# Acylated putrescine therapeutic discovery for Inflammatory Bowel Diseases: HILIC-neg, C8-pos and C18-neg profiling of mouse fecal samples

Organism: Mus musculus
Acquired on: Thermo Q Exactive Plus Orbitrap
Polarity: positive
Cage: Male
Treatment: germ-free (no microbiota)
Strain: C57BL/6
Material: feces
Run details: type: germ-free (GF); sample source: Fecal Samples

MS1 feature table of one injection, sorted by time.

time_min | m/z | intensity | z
0.70 | 606.369 | 2.4e5 | -
0.70 | 225.110 | 2.4e5 | -
0.70 | 362.181 | 2.4e5 | -
0.70 | 384.192 | 2.3e5 | -
0.70 | 243.122 | 2.3e5 | -
0.70 | 387.190 | 2.2e5 | -
0.70 | 286.176 | 2.2e5 | -
0.70 | 417.200 | 2.2e5 | -
0.70 | 432.156 | 2.1e5 | -
0.70 | 462.233 | 2.1e5 | -
0.71 | 549.291 | 1.2e6 | 1
0.71 | 499.254 | 1.2e6 | 1
0.71 | 621.312 | 1.0e6 | 1
0.71 | 336.201 | 7.8e5 | -
0.71 | 546.259 | 6.2e5 | -
0.71 | 571.273 | 5.5e5 | -
0.71 | 618.369 | 5.4e5 | -
0.71 | 458.296 | 5.1e5 | -
0.71 | 555.279 | 4.6e5 | -
0.71 | 326.207 | 4.6e5 | -
0.71 | 597.288 | 4.5e5 | -
0.71 | 535.274 | 4.4e5 | -
0.71 | 585.291 | 3.7e5 | -
0.71 | 568.312 | 3.7e5 | -
0.71 | 288.253 | 3.6e5 | -
0.71 | 420.223 | 3.6e5 | -
0.71 | 302.159 | 3.5e5 | -
0.71 | 378.212 | 3.5e5 | -
0.71 | 229.105 | 3.4e5 | -
0.71 | 381.179 | 3.0e5 | -
0.71 | 316.175 | 3.0e5 | -
0.71 | 321.144 | 3.0e5 | -
0.71 | 352.186 | 3.0e5 | -
0.71 | 358.197 | 2.9e5 | -
0.71 | 414.169 | 2.8e5 | -
0.71 | 406.244 | 2.7e5 | -
0.71 | 237.123 | 2.7e5 | -
0.71 | 388.197 | 2.6e5 | -
0.71 | 283.107 | 2.5e5 | -
0.71 | 348.310 | 2.5e5 | -
0.71 | 251.127 | 2.5e5 | -
0.71 | 428.249 | 2.5e5 | -
0.71 | 474.291 | 2.4e5 | -
0.71 | 226.191 | 2.3e5 | -
0.71 | 465.270 | 2.3e5 | -
0.71 | 350.181 | 2.2e5 | -
0.71 | 434.239 | 2.1e5 | -
0.71 | 388.186 | 2.1e5 | -
0.71 | 308.170 | 2.1e5 | -
0.71 | 253.118 | 2.1e5 | -
0.71 | 414.269 | 6.3e5 | -
0.71 | 879.380 | 5.5e5 | -
0.71 | 903.377 | 5.0e5 | 1
0.71 | 376.196 | 4.5e5 | -
0.71 | 643.294 | 4.4e5 | -
0.71 | 511.254 | 4.2e5 | -
0.71 | 502.322 | 3.8e5 | -
0.71 | 352.197 | 3.2e5 | -
0.71 | 384.223 | 3.1e5 | -
0.71 | 584.307 | 3.0e5 | -
0.71 | 515.315 | 2.8e5 | -
0.71 | 421.208 | 2.8e5 | -
0.71 | 320.279 | 2.7e5 | -
0.71 | 240.123 | 2.6e5 | -
0.71 | 360.166 | 2.6e5 | -
0.71 | 253.143 | 2.4e5 | -
0.71 | 478.263 | 2.4e5 | -
0.71 | 429.211 | 2.4e5 | -
0.71 | 374.217 | 2.3e5 | -
0.71 | 414.223 | 2.3e5 | -
0.71 | 355.172 | 2.3e5 | -
0.71 | 515.284 | 2.3e5 | -
0.71 | 394.244 | 2.2e5 | -
0.71 | 332.206 | 2.2e5 | -
0.72 | 274.165 | 6.6e5 | -
0.72 | 901.363 | 4.8e5 | 1
0.72 | 370.243 | 4.4e5 | -
0.72 | 489.307 | 4.1e5 | -
0.72 | 651.360 | 3.2e5 | -
0.72 | 450.234 | 3.1e5 | -
0.72 | 269.137 | 2.8e5 | -
0.72 | 567.316 | 2.7e5 | -
0.72 | 313.163 | 2.6e5 | -
0.72 | 287.147 | 6.2e5 | -
0.72 | 285.131 | 4.4e5 | -
0.72 | 472.311 | 4.1e5 | -
0.72 | 266.123 | 3.8e5 | -
0.72 | 516.337 | 3.7e5 | -
0.72 | 339.141 | 3.5e5 | -
0.72 | 239.089 | 3.4e5 | -
0.72 | 392.217 | 3.3e5 | -
0.72 | 241.104 | 3.0e5 | -
0.72 | 400.269 | 2.8e5 | -
0.72 | 426.202 | 2.8e5 | -
0.72 | 299.148 | 2.8e5 | -
0.72 | 383.167 | 2.2e5 | -
0.73 | 265.164 | 3.9e5 | -
0.73 | 227.128 | 3.4e5 | -
0.73 | 412.236 | 3.1e5 | -
0.73 | 283.153 | 2.7e5 | -
